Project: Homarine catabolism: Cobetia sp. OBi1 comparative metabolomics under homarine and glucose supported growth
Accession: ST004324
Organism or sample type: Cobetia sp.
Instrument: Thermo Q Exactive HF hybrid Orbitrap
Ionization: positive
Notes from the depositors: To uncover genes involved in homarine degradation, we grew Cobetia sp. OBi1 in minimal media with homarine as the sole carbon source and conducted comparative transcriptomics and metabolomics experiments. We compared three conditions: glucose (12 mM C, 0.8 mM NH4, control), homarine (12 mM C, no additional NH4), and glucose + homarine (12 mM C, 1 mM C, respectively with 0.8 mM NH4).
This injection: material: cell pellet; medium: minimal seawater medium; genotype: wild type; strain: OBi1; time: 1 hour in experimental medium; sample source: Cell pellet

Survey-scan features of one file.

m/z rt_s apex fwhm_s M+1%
111.069 675 3.6e5 12 -
235.129 676 1.4e5 9 -
190.071 677 8.0e5 10 8
216.063 679 3.4e6 12 5
238.045 679 6.7e5 11 7
146.092 679 3.5e5 13 -
431.119 679 1.3e5 8 -
195.003 679 1.0e5 10 -
123.056 679 9.9e4 17 -
198.053 682 1.6e5 9 -
212.095 683 1.5e6 20 -
170.042 683 1.6e5 23 -
172.061 683 1.4e5 20 -
90.055 685 5.0e5 14 -
295.114 685 3.5e5 19 -
148.060 686 1.6e8 15 6
130.050 686 3.5e7 15 5
84.045 686 2.0e7 15 5
102.055 686 7.5e6 15 4
171.076 686 2.9e6 15 8
149.058 686 5.6e5 13 -
85.029 686 3.5e5 15 -
131.034 686 3.0e5 15 -
76.040 686 2.2e5 15 -
158.081 686 1.9e5 13 -
213.099 686 1.3e5 17 -
175.108 687 6.5e5 12 7
80.050 687 2.1e5 20 -
125.071 687 1.4e5 22 -
194.085 687 1.3e5 19 -
131.047 687 1.2e5 15 -
317.083 687 1.1e5 20 -
82.066 687 1.1e5 15 -
60.058 689 2.0e5 17 -
86.061 690 1.1e6 13 6
69.034 690 1.3e5 11 -
147.593 690 1.2e5 11 -
148.530 690 1.1e5 11 -
104.071 691 7.3e6 14 4
87.045 691 1.0e6 12 4
106.087 691 1.2e5 140 -
502.217 693 5.6e5 12 9
61.040 693 1.2e5 29 -
219.098 694 6.5e5 22 -
372.190 694 5.6e5 13 -
147.100 694 5.2e5 46 -
298.053 694 4.9e5 19 -
226.038 694 2.6e5 25 -
111.069 694 2.2e5 20 6
320.035 694 1.3e5 16 -
233.915 694 1.2e5 109 -
235.913 694 1.1e5 107 -
377.146 695 1.8e6 15 -
165.133 695 1.8e6 50 10
376.143 695 2.6e5 14 -
164.126 695 1.6e5 39 -
393.120 695 1.8e5 14 -
148.106 696 5.9e6 51 10
192.024 696 1.7e5 30 -
241.080 696 1.1e5 13 14
367.135 696 1.0e5 9 16
245.113 697 3.4e5 14 12
184.061 698 1.0e5 10 9
138.055 699 5.7e6 3 7
143.082 699 2.2e6 3 6
220.082 699 7.3e5 12 10
202.071 699 2.4e5 11 9
196.108 699 1.6e5 4 -
242.064 700 4.5e5 11 8
265.140 700 1.2e5 10 14
162.076 701 1.8e5 11 7
88.040 702 2.4e5 12 -
134.045 704 2.5e6 11 4
178.009 704 2.2e5 11 5
247.093 704 1.5e5 10 10
269.075 704 9.8e4 11 10
176.103 705 4.2e6 13 6
198.085 705 8.6e5 13 6
120.066 705 1.1e5 21 -
116.071 705 1.1e5 17 -
114.055 707 1.1e5 12 -
210.037 708 4.3e5 10 7
188.055 708 1.9e5 11 8
241.031 708 1.2e5 13 -
160.060 708 1.1e5 11 -
214.059 708 1.0e5 13 -
138.055 711 6.5e7 4 7
143.082 711 2.5e7 4 7
159.076 711 8.3e6 4 6
196.108 711 3.5e6 3 -
94.066 711 1.7e6 4 6
147.076 711 7.9e5 4 -
97.076 711 5.3e5 4 4
291.069 711 3.8e5 4 9
161.092 711 2.6e5 4 -
96.045 711 2.4e5 4 -
98.072 711 2.3e5 4 -
73.077 711 2.3e5 4 -
136.062 711 2.0e5 4 -
139.052 711 1.8e5 5 -
144.078 711 1.6e5 4 -
60.058 711 1.4e5 5 -
112.087 711 1.0e5 4 -
270.101 712 5.9e5 13 10
292.083 712 1.9e5 12 10
70.066 712 1.7e5 70 8
112.062 712 1.2e5 14 -
195.003 718 1.1e5 12 -
173.021 719 2.0e5 12 4
205.082 719 1.1e5 18 -
276.119 720 6.1e5 11 11
98.985 720 1.7e5 13 -
298.101 720 1.5e5 10 13
247.129 724 2.4e5 10 11
399.145 724 2.4e5 19 -
275.135 724 1.5e5 11 9
318.060 728 2.0e5 12 11
138.055 729 1.5e7 4 7
143.082 729 6.0e6 4 7
159.076 729 1.6e6 4 6
196.108 729 8.2e5 4 -
325.043 729 3.8e5 14 11
291.069 729 1.6e5 4 -
161.092 729 1.0e5 4 -
173.031 730 2.7e5 12 3
347.025 730 1.1e5 15 13
233.113 732 2.8e5 11 10
608.089 733 1.8e5 13 23
625.116 734 1.3e5 11 21
130.159 734 1.1e5 155 -
138.055 735 4.2e7 4 7
143.081 735 1.4e7 4 7
159.076 735 3.1e6 4 6
196.108 735 2.0e6 4 10
94.066 735 1.3e6 5 -
141.074 735 6.2e5 4 -
181.011 735 2.3e5 4 -
142.080 735 2.1e5 4 -
124.100 735 2.0e5 4 -
291.069 735 1.8e5 5 -
161.092 735 1.6e5 4 -
96.045 735 1.6e5 5 -
139.052 735 1.5e5 4 -
136.062 735 1.5e5 5 -
98.072 735 1.3e5 6 -
296.046 737 2.9e5 139 5
296.030 737 2.0e5 10 5
377.146 742 5.7e5 14 -
372.191 742 1.5e5 13 -
433.022 750 1.2e5 21 11
428.037 750 1.1e5 19 11
370.067 750 1.1e5 11 9
324.059 758 2.0e5 13 10
283.019 764 1.4e5 13 9
109.029 765 1.8e5 14 7
196.108 768 8.2e5 4 9
147.076 768 1.7e5 9 -
138.055 769 1.9e7 5 8
143.082 769 6.7e6 5 6
159.076 769 1.3e6 5 6
123.041 769 3.1e5 134 -
141.074 769 2.9e5 5 5
181.011 769 1.2e5 6 -
391.182 771 2.2e5 13 15
506.100 776 2.5e5 14 17
484.117 777 8.0e5 14 17
248.124 777 1.4e5 11 7
75.100 777 1.4e5 738 -
219.005 777 1.2e5 11 8
112.062 777 1.0e5 18 -
138.055 778 1.2e7 3 7
143.082 778 4.7e6 3 7
159.076 778 9.7e5 3 -
367.094 778 9.6e5 138 5
196.108 778 8.3e5 3 -
62.061 778 7.7e5 5 3
64.016 778 7.1e5 4 -
60.064 778 6.3e5 4 -
60.045 778 5.5e5 5 -
164.067 778 4.9e5 136 10
105.043 778 2.5e5 7 -
60.058 778 1.8e5 4 8
141.074 778 1.7e5 3 -
291.069 778 1.2e5 3 -
153.090 778 1.1e5 4 -
313.030 778 1.0e5 12 -
291.119 782 1.9e5 12 12
584.089 786 2.2e5 12 18
246.181 790 3.4e5 27 -
128.954 790 2.1e5 78 -
199.033 794 1.1e5 10 -
369.051 799 2.2e5 15 10
283.019 804 1.8e5 15 6
225.016 804 1.2e5 15 -
278.064 805 1.5e5 16 7
127.039 805 9.9e4 15 -
277.103 809 3.7e6 11 11
299.085 809 5.6e5 13 12
139.018 809 1.3e5 135 -
321.067 809 1.0e5 13 13
